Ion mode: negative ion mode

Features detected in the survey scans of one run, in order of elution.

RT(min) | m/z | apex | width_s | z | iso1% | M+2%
5.99 | 1011.141 | 3.0e1 | 3 | - | - | -
5.99 | 336.034 | 2.8e1 | 4 | - | - | -
5.99 | 956.208 | 2.8e1 | 4 | - | - | -
5.99 | 115.920 | 1.9e1 | 17 | - | - | -
5.99 | 603.982 | 1.2e1 | 4 | - | - | -
5.99 | 604.971 | 1.1e1 | 4 | - | - | -
5.99 | 598.014 | 1.0e1 | 4 | - | - | -
6.00 | 955.224 | 6.2e1 | 5 | - | - | -
6.00 | 1009.149 | 5.6e1 | 5 | - | - | -
6.00 | 428.103 | 4.7e1 | 5 | - | - | -
6.00 | 998.292 | 4.2e1 | 6 | - | - | -
6.00 | 1022.132 | 3.2e1 | 6 | - | - | -
6.00 | 558.058 | 3.0e1 | 4 | - | - | -
6.00 | 1000.275 | 1.7e1 | 4 | - | - | -
6.00 | 602.966 | 1.5e1 | 5 | - | - | -
6.00 | 1154.234 | 1.1e1 | 2 | - | - | -
6.00 | 179.877 | 9.1e0 | 4 | - | - | -
6.00 | 991.196 | 4.6e1 | 6 | - | - | -
6.00 | 1015.128 | 1.8e1 | 5 | - | - | -
6.00 | 478.812 | 1.8e1 | 5 | - | - | -
6.00 | 554.034 | 1.7e1 | 4 | - | - | -
6.00 | 600.986 | 1.7e1 | 3 | - | - | -
6.00 | 522.333 | 1.4e1 | 4 | - | - | -
6.00 | 1004.138 | 1.3e1 | 5 | - | - | -
6.00 | 133.012 | 1.3e1 | 4 | - | - | -
6.01 | 547.034 | 6.7e1 | 3 | 1 | 35 | 34
6.01 | 611.974 | 5.4e1 | 3 | - | - | -
6.01 | 578.022 | 4.8e1 | 5 | - | - | -
6.01 | 565.006 | 4.2e1 | 5 | - | - | -
6.01 | 496.094 | 3.4e1 | 8 | - | - | -
6.01 | 609.994 | 2.2e1 | 4 | - | - | -
6.01 | 248.844 | 2.1e1 | 5 | - | - | -
6.01 | 625.002 | 1.8e1 | 5 | - | - | -
6.02 | 353.104 | 5.0e1 | 7 | - | - | -
6.02 | 976.217 | 3.3e1 | 4 | - | - | -
6.02 | 481.115 | 3.3e1 | 7 | - | - | -
6.02 | 152.895 | 2.6e1 | 7 | - | - | -
6.02 | 566.996 | 1.5e1 | 4 | - | - | -
6.02 | 563.018 | 1.1e1 | 4 | - | - | -
6.02 | 520.075 | 9.6e0 | 4 | - | - | -
6.03 | 546.078 | 5.6e1 | 4 | - | - | -
6.03 | 226.880 | 1.9e1 | 5 | - | - | -
6.03 | 559.301 | 1.0e1 | 2 | - | - | -
6.04 | 371.108 | 2.3e1 | 4 | - | - | -
6.04 | 168.836 | 1.6e1 | 8 | - | - | -
6.05 | 430.121 | 6.0e1 | 7 | - | - | -
6.05 | 1011.145 | 3.0e1 | 2 | - | - | -
6.05 | 367.108 | 1.6e1 | 3 | - | - | -
6.05 | 117.928 | 1.3e1 | 6 | - | - | -
6.05 | 587.032 | 1.2e1 | 4 | - | - | -
6.06 | 495.109 | 5.7e1 | 4 | - | - | -
6.06 | 449.069 | 3.0e1 | 10 | - | - | -
6.08 | 520.328 | 1.4e1 | 5 | - | - | -
6.08 | 206.971 | 1.1e1 | 6 | - | - | -
6.09 | 170.831 | 2.1e1 | 3 | - | - | -
6.09 | 101.027 | 1.6e1 | 3 | - | - | -
6.09 | 168.840 | 1.5e1 | 5 | - | - | -
6.10 | 563.336 | 2.3e1 | 10 | - | - | -
6.11 | 225.114 | 3.7e1 | 3 | - | - | -
6.11 | 125.871 | 1.4e1 | 5 | - | - | -
6.11 | 127.866 | 9.1e0 | 4 | - | - | -
6.11 | 174.830 | 8.1e0 | 5 | - | - | -
6.11 | 438.030 | 1.2e1 | 7 | - | - | -
6.11 | 557.288 | 1.1e1 | 6 | - | - | -
6.11 | 100.932 | 1.0e1 | 3 | - | - | -
6.12 | 429.173 | 3.0e1 | 6 | - | - | -
6.12 | 146.937 | 1.3e1 | 6 | - | - | -
6.13 | 640.104 | 2.7e1 | 3 | - | - | -
6.14 | 521.330 | 4.2e1 | 4 | - | - | -
6.14 | 160.844 | 1.3e1 | 4 | - | - | -
6.15 | 134.987 | 1.0e1 | 8 | - | - | -
6.15 | 477.254 | 8.3e0 | 5 | - | - | -
6.16 | 170.836 | 2.6e1 | 11 | - | - | -
6.16 | 575.135 | 1.0e1 | 6 | - | - | -
6.17 | 134.870 | 1.3e1 | 5 | - | - | -
6.17 | 181.123 | 1.1e1 | 8 | - | - | -
6.17 | 162.834 | 8.5e0 | 6 | - | - | -
6.18 | 640.115 | 2.1e1 | 6 | - | - | -
6.18 | 641.110 | 1.9e1 | 6 | - | - | -
6.19 | 691.099 | 2.1e1 | 8 | - | - | -
6.19 | 103.919 | 1.0e1 | 5 | - | - | -
6.19 | 701.089 | 8.0e0 | 4 | - | - | -
6.20 | 592.170 | 8.1e1 | 14 | - | - | -
6.20 | 677.121 | 2.4e1 | 4 | - | - | -
6.21 | 494.110 | 2.1e1 | 5 | - | - | -
6.21 | 607.372 | 1.7e1 | 2 | - | - | -
6.21 | 565.333 | 1.1e1 | 4 | - | - | -
6.21 | 837.307 | 1.0e1 | 5 | - | - | -
6.21 | 367.101 | 8.1e0 | 5 | - | - | -
6.22 | 183.012 | 1.4e1 | 5 | - | - | -
6.23 | 478.094 | 1.4e1 | 4 | - | - | -
6.23 | 427.097 | 1.1e1 | 4 | - | - | -
6.23 | 804.321 | 9.1e0 | 6 | - | - | -
6.23 | 174.831 | 8.1e0 | 4 | - | - | -
6.25 | 523.345 | 1.8e1 | 9 | - | - | -
6.26 | 803.303 | 1.1e1 | 7 | - | - | -
6.27 | 170.831 | 2.8e1 | 7 | - | - | -
6.27 | 162.838 | 1.4e1 | 5 | - | - | -
6.28 | 561.321 | 3.4e1 | 12 | - | - | -
6.29 | 102.949 | 2.1e1 | 17 | - | - | -
6.30 | 593.172 | 2.0e1 | 5 | - | - | -
6.30 | 160.840 | 1.2e1 | 6 | - | - | -
6.32 | 115.918 | 2.2e1 | 10 | - | - | -
6.33 | 134.867 | 8.1e0 | 8 | - | - | -
6.33 | 611.154 | 2.7e1 | 4 | - | - | -
6.33 | 469.171 | 1.2e1 | 6 | - | - | -
6.34 | 101.941 | 8.6e0 | 3 | - | - | -
6.35 | 476.104 | 2.2e1 | 6 | - | - | -
6.35 | 561.124 | 9.4e0 | 4 | - | - | -
6.36 | 223.094 | 4.5e1 | 7 | - | - | -
6.36 | 642.123 | 3.9e1 | 6 | - | - | -
6.36 | 492.098 | 3.5e1 | 5 | - | - | -
6.36 | 1084.380 | 2.2e1 | 8 | - | - | -
6.36 | 117.929 | 1.4e1 | 6 | - | - | -
6.36 | 553.111 | 1.0e1 | 4 | - | - | -
6.37 | 438.020 | 4.4e1 | 5 | - | - | -
6.37 | 595.112 | 3.6e1 | 6 | - | - | -
6.37 | 439.026 | 3.5e1 | 4 | - | - | -
6.37 | 677.130 | 2.8e1 | 7 | - | - | -
6.37 | 170.834 | 2.5e1 | 8 | - | - | -
6.37 | 732.127 | 1.3e1 | 5 | - | - | -
6.37 | 667.347 | 8.1e0 | 5 | - | - | -
6.38 | 179.106 | 6.9e1 | 5 | - | - | -
6.38 | 592.160 | 3.5e1 | 4 | - | - | -
6.38 | 583.161 | 1.2e1 | 6 | - | - | -
6.38 | 101.027 | 1.1e1 | 6 | - | - | -
6.38 | 162.980 | 9.8e0 | 5 | - | - | -
6.38 | 630.089 | 2.9e1 | 6 | - | - | -
6.38 | 349.034 | 2.2e1 | 4 | - | - | -
6.38 | 135.115 | 2.0e1 | 3 | - | - | -
6.38 | 339.107 | 1.8e1 | 3 | - | - | -
6.38 | 197.812 | 1.2e1 | 4 | - | - | -
6.38 | 559.113 | 8.1e0 | 3 | - | - | -
6.39 | 561.320 | 2.6e1 | 7 | - | - | -
6.39 | 409.071 | 1.7e1 | 5 | - | - | -
6.39 | 178.865 | 8.1e0 | 5 | - | - | -
6.40 | 137.008 | 4.7e1 | 25 | - | - | -
6.40 | 125.026 | 8.1e0 | 4 | - | - | -
6.40 | 135.903 | 8.1e0 | 4 | - | - | -
6.41 | 526.145 | 9.1e0 | 3 | - | - | -
6.42 | 100.932 | 1.9e1 | 5 | - | - | -
6.42 | 440.030 | 1.2e1 | 4 | - | - | -
6.43 | 115.005 | 1.4e1 | 4 | - | - | -
6.44 | 603.332 | 1.4e1 | 7 | - | - | -
6.44 | 145.934 | 1.4e1 | 3 | - | - | -
6.45 | 168.838 | 1.6e1 | 5 | - | - | -
6.45 | 103.919 | 1.1e1 | 9 | - | - | -
6.46 | 197.807 | 1.2e1 | 6 | - | - | -
6.47 | 134.985 | 8.1e0 | 6 | - | - | -
6.48 | 519.319 | 3.0e1 | 5 | - | - | -
6.48 | 172.832 | 2.3e1 | 6 | - | - | -
6.49 | 146.940 | 9.8e0 | 3 | - | - | -
6.49 | 102.951 | 2.6e1 | 6 | - | - | -
6.49 | 174.828 | 1.4e1 | 4 | - | - | -
6.50 | 115.919 | 1.9e1 | 5 | - | - | -
6.50 | 545.335 | 1.6e1 | 4 | - | - | -
6.50 | 145.925 | 1.0e1 | 4 | - | - | -
6.51 | 677.139 | 1.7e1 | 5 | - | - | -
6.52 | 117.929 | 1.5e1 | 2 | - | - | -
6.55 | 146.934 | 1.3e1 | 3 | - | - | -
6.55 | 162.841 | 1.1e1 | 8 | - | - | -
6.55 | 677.121 | 1.8e1 | 4 | - | - | -
6.55 | 133.013 | 8.1e0 | 4 | - | - | -
6.56 | 623.319 | 8.1e0 | 8 | - | - | -
6.57 | 543.321 | 2.4e1 | 3 | - | - | -
6.57 | 492.101 | 1.7e1 | 3 | - | - | -
6.57 | 183.016 | 1.6e1 | 5 | - | - | -
6.60 | 137.009 | 4.3e1 | 18 | - | - | -
6.61 | 170.829 | 2.4e1 | 8 | - | - | -
6.62 | 561.331 | 2.4e1 | 7 | - | - | -
6.62 | 543.314 | 2.2e1 | 13 | - | - | -
6.62 | 545.322 | 1.6e1 | 8 | - | - | -
6.62 | 197.809 | 1.4e1 | 3 | - | - | -
6.63 | 168.832 | 1.3e1 | 3 | - | - | -
6.66 | 172.831 | 2.4e1 | 6 | - | - | -
6.66 | 145.930 | 1.1e1 | 10 | - | - | -
6.68 | 207.840 | 9.0e0 | 2 | - | - | -
6.69 | 448.069 | 1.8e1 | 7 | - | - | -
6.70 | 228.160 | 1.9e1 | 5 | - | - | -
6.70 | 604.346 | 1.4e1 | 4 | - | - | -
6.71 | 603.330 | 4.1e1 | 16 | - | - | -
6.72 | 534.066 | 5.2e1 | 8 | - | - | -
6.73 | 445.078 | 1.5e1 | 3 | - | - | -
6.73 | 197.809 | 1.2e1 | 2 | - | - | -
6.74 | 535.062 | 3.5e1 | 7 | - | - | -
6.74 | 162.977 | 9.1e0 | 5 | - | - | -
6.74 | 163.862 | 8.8e0 | 4 | - | - | -
6.75 | 183.008 | 1.2e1 | 5 | - | - | -
6.75 | 161.873 | 9.0e0 | 3 | - | - | -
6.76 | 183.016 | 1.3e1 | 13 | - | - | -
6.76 | 677.130 | 1.0e1 | 7 | - | - | -
6.76 | 118.932 | 8.1e0 | 5 | - | - | -
6.77 | 160.845 | 2.0e1 | 4 | - | - | -
6.77 | 103.917 | 1.0e1 | 10 | - | - | -
6.77 | 180.863 | 9.2e0 | 5 | - | - | -
6.78 | 162.838 | 2.0e1 | 12 | - | - | -
6.80 | 605.353 | 1.6e1 | 3 | - | - | -
6.81 | 444.132 | 6.8e1 | 6 | - | - | -
6.81 | 623.315 | 9.1e0 | 4 | - | - | -
6.83 | 561.329 | 1.1e1 | 5 | - | - | -
6.84 | 170.831 | 3.0e1 | 5 | - | - | -
6.84 | 218.865 | 8.1e0 | 3 | - | - | -
6.87 | 199.807 | 1.0e1 | 5 | - | - | -
6.88 | 605.351 | 1.7e1 | 4 | - | - | -
6.88 | 134.987 | 9.6e0 | 5 | - | - | -
6.88 | 223.060 | 8.0e0 | 3 | - | - | -
6.89 | 115.920 | 2.3e1 | 10 | - | - | -
6.89 | 161.861 | 1.5e1 | 4 | - | - | -
6.89 | 100.932 | 1.4e1 | 8 | - | - | -
6.90 | 490.074 | 4.6e1 | 5 | - | - | -
6.90 | 160.841 | 1.8e1 | 3 | - | - | -
6.90 | 543.304 | 9.1e0 | 4 | - | - | -
6.91 | 168.836 | 2.0e1 | 9 | - | - | -
6.93 | 143.106 | 1.9e1 | 6 | - | - | -
6.93 | 491.082 | 2.2e1 | 7 | - | - | -
6.93 | 125.874 | 2.1e1 | 3 | - | - | -
6.93 | 195.814 | 1.2e1 | 3 | - | - | -
6.93 | 543.321 | 9.1e0 | 3 | - | - | -
6.94 | 162.836 | 2.3e1 | 7 | - | - | -
6.94 | 427.098 | 9.1e0 | 3 | - | - | -
6.96 | 117.924 | 1.4e1 | 7 | - | - | -
6.96 | 162.982 | 1.0e1 | 11 | - | - | -
6.96 | 678.139 | 8.1e0 | 4 | - | - | -
6.98 | 172.834 | 2.8e1 | 17 | - | - | -
6.99 | 172.827 | 3.1e1 | 8 | - | - | -
6.99 | 134.992 | 1.0e1 | 3 | - | - | -
7.01 | 174.823 | 1.3e1 | 4 | - | - | -
7.01 | 103.918 | 1.1e1 | 5 | - | - | -
7.01 | 545.328 | 9.1e0 | 4 | - | - | -
7.01 | 543.315 | 8.1e0 | 4 | - | - | -
7.03 | 491.095 | 2.2e1 | 4 | - | - | -
7.03 | 492.094 | 1.2e1 | 2 | - | - | -
7.03 | 122.896 | 1.0e1 | 3 | - | - | -
7.04 | 125.876 | 3.1e1 | 7 | - | - | -
7.06 | 146.937 | 1.5e1 | 2 | - | - | -
7.07 | 160.838 | 2.5e1 | 5 | - | - | -
7.07 | 102.947 | 2.2e1 | 7 | - | - | -
7.07 | 134.874 | 1.0e1 | 8 | - | - | -
7.09 | 125.872 | 3.4e1 | 6 | - | - | -
7.10 | 172.831 | 2.9e1 | 9 | - | - | -
7.10 | 102.950 | 2.1e1 | 7 | - | - | -
7.10 | 162.839 | 2.1e1 | 5 | - | - | -
7.10 | 122.893 | 9.1e0 | 3 | - | - | -
7.11 | 174.833 | 1.4e1 | 3 | - | - | -
7.15 | 197.810 | 2.0e1 | 6 | - | - | -
7.15 | 117.928 | 1.5e1 | 15 | - | - | -
7.15 | 174.825 | 1.2e1 | 5 | - | - | -
7.16 | 115.921 | 2.3e1 | 16 | - | - | -
7.17 | 125.875 | 3.2e1 | 4 | - | - | -
7.17 | 183.012 | 2.0e1 | 4 | - | - | -
7.17 | 100.928 | 1.2e1 | 4 | - | - | -
7.17 | 199.809 | 1.1e1 | 6 | - | - | -
7.18 | 146.938 | 1.3e1 | 2 | - | - | -
7.18 | 134.986 | 1.2e1 | 12 | - | - | -
7.19 | 207.838 | 8.1e0 | 6 | - | - | -
7.20 | 162.842 | 3.1e1 | 3 | - | - | -
7.20 | 173.864 | 1.1e1 | 4 | - | - | -
7.21 | 164.834 | 1.1e1 | 7 | - | - | -
7.21 | 168.839 | 1.8e1 | 5 | - | - | -
7.21 | 199.805 | 1.6e1 | 6 | - | - | -
7.23 | 160.843 | 3.3e1 | 29 | - | - | -
7.23 | 102.946 | 1.9e1 | 5 | - | - | -
7.26 | 195.810 | 2.2e1 | 8 | - | - | -
7.27 | 125.870 | 3.2e1 | 12 | - | - | -
7.27 | 127.871 | 2.9e1 | 24 | - | - | -
7.28 | 162.836 | 2.0e1 | 5 | - | - | -
7.28 | 145.933 | 8.1e0 | 2 | - | - | -
7.30 | 100.936 | 1.5e1 | 4 | - | - | -
7.30 | 103.920 | 1.3e1 | 5 | - | - | -
7.30 | 207.828 | 8.1e0 | 4 | - | - | -
7.32 | 162.985 | 1.3e1 | 11 | - | - | -
7.33 | 117.926 | 1.7e1 | 3 | - | - | -
7.34 | 493.132 | 8.1e0 | 4 | - | - | -
7.35 | 161.044 | 1.2e1 | 4 | - | - | -
7.36 | 102.948 | 2.0e1 | 15 | - | - | -
7.37 | 103.916 | 1.2e1 | 4 | - | - | -
7.43 | 174.828 | 1.1e1 | 6 | - | - | -
7.43 | 391.109 | 1.1e1 | 6 | - | - | -
7.43 | 118.993 | 9.1e0 | 8 | - | - | -
7.43 | 134.873 | 8.1e0 | 6 | - | - | -
7.44 | 103.921 | 1.7e1 | 6 | - | - | -
7.44 | 199.806 | 1.5e1 | 4 | - | - | -
7.45 | 127.867 | 2.3e1 | 4 | - | - | -
7.46 | 125.874 | 3.3e1 | 16 | - | - | -
7.47 | 197.812 | 2.6e1 | 5 | - | - | -
7.47 | 195.812 | 2.4e1 | 6 | - | - | -
7.48 | 168.835 | 2.3e1 | 8 | - | - | -
7.48 | 122.894 | 9.1e0 | 9 | - | - | -
7.49 | 173.869 | 8.1e0 | 13 | - | - | -
7.50 | 102.948 | 2.7e1 | 7 | - | - | -
7.51 | 114.939 | 8.1e0 | 7 | - | - | -
7.52 | 589.352 | 9.1e0 | 4 | - | - | -
7.53 | 143.107 | 2.8e1 | 8 | - | - | -
7.53 | 164.840 | 1.1e1 | 5 | - | - | -
7.54 | 172.829 | 3.4e1 | 6 | - | - | -
7.54 | 117.930 | 1.7e1 | 4 | - | - | -
7.54 | 199.799 | 1.2e1 | 4 | - | - | -
7.55 | 578.088 | 1.0e1 | 4 | - | - | -
7.57 | 197.807 | 3.0e1 | 3 | - | - | -
7.58 | 577.089 | 2.0e1 | 8 | - | - | -
7.59 | 102.952 | 1.9e1 | 4 | - | - | -
7.59 | 162.842 | 2.9e1 | 12 | - | - | -
7.59 | 548.097 | 1.3e1 | 6 | - | - | -
7.59 | 145.930 | 1.3e1 | 9 | - | - | -
7.61 | 199.804 | 1.4e1 | 5 | - | - | -
7.65 | 117.928 | 2.2e1 | 4 | - | - | -
7.66 | 183.014 | 1.5e1 | 6 | - | - | -
7.67 | 164.838 | 1.1e1 | 6 | - | - | -
7.68 | 143.105 | 2.4e1 | 10 | - | - | -
7.68 | 159.867 | 1.1e1 | 5 | - | - | -
7.70 | 173.876 | 1.1e1 | 5 | - | - | -
7.70 | 170.832 | 3.2e1 | 18 | - | - | -
7.71 | 102.947 | 2.8e1 | 7 | - | - | -
7.71 | 127.872 | 2.4e1 | 4 | - | - | -
7.73 | 174.826 | 1.4e1 | 6 | - | - | -
7.74 | 197.810 | 2.7e1 | 10 | - | - | -
7.74 | 146.937 | 1.6e1 | 5 | - | - | -
7.75 | 118.992 | 1.2e1 | 3 | - | - | -
7.75 | 127.869 | 2.4e1 | 13 | - | - | -
7.75 | 114.932 | 9.1e0 | 6 | - | - | -
7.76 | 168.835 | 2.2e1 | 9 | - | - | -
7.77 | 162.840 | 2.6e1 | 6 | - | - | -
7.79 | 103.921 | 1.7e1 | 8 | - | - | -
7.80 | 141.868 | 1.2e1 | 4 | - | - | -
7.80 | 125.926 | 8.1e0 | 4 | - | - | -
7.81 | 127.873 | 2.9e1 | 4 | - | - | -
7.81 | 102.946 | 2.3e1 | 7 | - | - | -
7.81 | 159.867 | 1.4e1 | 3 | - | - | -
7.82 | 206.975 | 1.1e1 | 7 | - | - | -
7.84 | 162.985 | 1.2e1 | 8 | - | - | -
7.84 | 145.926 | 1.0e1 | 7 | - | - | -
7.85 | 115.920 | 3.1e1 | 13 | - | - | -
7.86 | 170.832 | 3.1e1 | 7 | - | - | -
7.86 | 173.870 | 1.2e1 | 5 | - | - | -
7.86 | 161.865 | 1.2e1 | 4 | - | - | -
7.86 | 172.830 | 2.5e1 | 9 | - | - | -
7.86 | 315.126 | 1.7e1 | 5 | - | - | -
7.87 | 552.063 | 1.0e1 | 4 | - | - | -
7.88 | 174.834 | 2.3e1 | 8 | - | - | -
7.88 | 534.105 | 1.6e1 | 5 | - | - | -
7.89 | 146.937 | 1.6e1 | 7 | - | - | -
7.89 | 174.875 | 1.2e1 | 7 | - | - | -
7.90 | 562.092 | 2.8e1 | 3 | - | - | -
7.90 | 162.840 | 2.6e1 | 6 | - | - | -
7.90 | 100.933 | 1.3e1 | 5 | - | - | -
7.90 | 134.891 | 1.1e1 | 9 | - | - | -
7.91 | 517.103 | 1.1e1 | 4 | - | - | -
7.93 | 199.805 | 2.0e1 | 4 | - | - | -
7.95 | 103.920 | 1.1e1 | 8 | - | - | -
7.96 | 476.108 | 9.1e0 | 6 | - | - | -
7.97 | 146.942 | 1.1e1 | 5 | - | - | -
7.97 | 101.939 | 9.3e0 | 6 | - | - | -
7.97 | 170.837 | 2.7e1 | 7 | - | - | -
7.97 | 533.138 | 1.8e1 | 4 | - | - | -
7.98 | 534.107 | 2.6e1 | 3 | - | - | -
7.98 | 102.949 | 2.4e1 | 13 | - | - | -
7.99 | 197.807 | 2.6e1 | 8 | - | - | -
8.03 | 125.874 | 3.3e1 | 23 | - | - | -
8.03 | 134.985 | 9.1e0 | 6 | - | - | -
8.04 | 563.099 | 7.4e1 | 9 | - | - | -
8.04 | 534.098 | 2.8e1 | 8 | - | - | -
8.04 | 552.068 | 2.6e1 | 9 | - | - | -
8.04 | 168.833 | 2.2e1 | 8 | - | - | -
8.04 | 355.172 | 1.2e1 | 5 | - | - | -
8.04 | 927.341 | 1.2e1 | 4 | - | - | -
8.05 | 562.096 | 7.6e1 | 20 | - | - | -
8.05 | 115.921 | 2.5e1 | 10 | - | - | -
8.05 | 178.972 | 1.4e1 | 4 | - | - | -
8.06 | 170.836 | 2.8e1 | 4 | - | - | -
8.06 | 195.814 | 2.6e1 | 3 | - | - | -
8.06 | 161.869 | 1.4e1 | 5 | - | - | -
8.07 | 174.831 | 1.6e1 | 3 | - | - | -
8.07 | 635.017 | 1.2e1 | 4 | - | - | -
8.08 | 197.811 | 2.6e1 | 4 | - | - | -
8.08 | 100.933 | 1.4e1 | 3 | - | - | -
8.08 | 980.274 | 1.1e1 | 4 | - | - | -
8.11 | 170.832 | 3.2e1 | 5 | - | - | -
8.11 | 174.824 | 1.3e1 | 4 | - | - | -
8.11 | 143.861 | 1.1e1 | 3 | - | - | -
8.12 | 134.989 | 9.1e0 | 6 | - | - | -
8.13 | 115.921 | 2.9e1 | 14 | - | - | -
8.14 | 172.833 | 3.2e1 | 5 | - | - | -
8.14 | 163.853 | 1.3e1 | 3 | - | - | -
8.14 | 197.806 | 2.8e1 | 4 | - | - | -
8.16 | 160.844 | 2.7e1 | 7 | - | - | -
8.19 | 123.905 | 1.1e1 | 4 | - | - | -
8.19 | 134.896 | 1.2e1 | 4 | - | - | -
8.19 | 143.866 | 9.1e0 | 3 | - | - | -
8.19 | 146.932 | 8.9e0 | 7 | - | - | -
8.22 | 517.099 | 1.6e1 | 6 | - | - | -
8.24 | 563.098 | 4.5e1 | 7 | - | - | -
8.24 | 136.870 | 9.1e0 | 5 | - | - | -
8.24 | 141.868 | 9.1e0 | 6 | - | - | -
8.25 | 534.102 | 1.7e1 | 6 | - | - | -
8.29 | 168.839 | 2.6e1 | 4 | - | - | -
8.30 | 145.926 | 1.6e1 | 4 | - | - | -
8.33 | 517.106 | 8.0e0 | 4 | - | - | -
8.34 | 127.869 | 2.3e1 | 21 | - | - | -
8.34 | 183.020 | 1.0e1 | 7 | - | - | -
8.36 | 115.918 | 2.6e1 | 6 | - | - | -
